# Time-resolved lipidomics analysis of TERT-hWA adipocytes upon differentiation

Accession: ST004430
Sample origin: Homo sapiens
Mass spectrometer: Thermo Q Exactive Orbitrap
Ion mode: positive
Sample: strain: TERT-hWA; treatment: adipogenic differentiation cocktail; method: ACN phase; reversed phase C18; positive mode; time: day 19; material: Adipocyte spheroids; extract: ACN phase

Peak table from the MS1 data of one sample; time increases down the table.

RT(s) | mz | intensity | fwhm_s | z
733 | 328.3215 | 4.6e4 | 236 | -
733 | 415.1861 | 4.6e4 | 131 | -
733 | 276.1811 | 4.6e4 | 102 | -
733 | 366.2644 | 4.1e4 | 29 | -
736 | 563.4661 | 1.7e5 | 16 | -
736 | 724.4910 | 1.1e5 | 11 | -
736 | 882.4837 | 6.4e4 | 13 | -
736 | 359.2545 | 5.2e4 | 236 | -
736 | 302.2333 | 3.9e4 | 19 | -
736 | 406.3298 | 3.8e4 | 75 | -
738 | 717.3883 | 7.4e4 | 11 | -
738 | 350.2180 | 5.2e4 | 335 | -
738 | 283.1157 | 4.0e4 | 88 | -
738 | 360.3115 | 4.0e4 | 73 | -
738 | 360.2376 | 3.9e4 | 32 | -
738 | 397.1843 | 3.7e4 | 16 | -
741 | 641.5132 | 1.4e5 | 13 | -
741 | 772.6222 | 1.3e5 | 43 | 1
741 | 636.5579 | 1.1e5 | 13 | -
744 | 332.0061 | 3.7e4 | 46 | -
746 | 838.6338 | 5.1e4 | 27 | -
749 | 796.5856 | 4.5e4 | 13 | -
749 | 768.5891 | 3.8e4 | 30 | -
749 | 536.8793 | 3.6e4 | 24 | -
752 | 431.2382 | 4.5e4 | 96 | -
752 | 717.5638 | 4.1e4 | 38 | -
752 | 402.8253 | 3.9e4 | 27 | -
752 | 300.2540 | 3.8e4 | 16 | -
752 | 582.8641 | 3.7e4 | 30 | -
752 | 672.5271 | 3.3e4 | 19 | -
754 | 770.5706 | 1.1e5 | 24 | -
754 | 325.1998 | 4.3e4 | 107 | -
754 | 389.3469 | 3.5e4 | 19 | -
757 | 698.7927 | 4.2e4 | 83 | -
760 | 673.4819 | 1.7e5 | 14 | -
760 | 680.5838 | 1.5e5 | 14 | -
760 | 814.6331 | 1.3e5 | 62 | 1
760 | 630.8060 | 4.7e4 | 196 | -
760 | 381.1892 | 4.6e4 | 99 | -
760 | 326.2544 | 3.7e4 | 16 | -
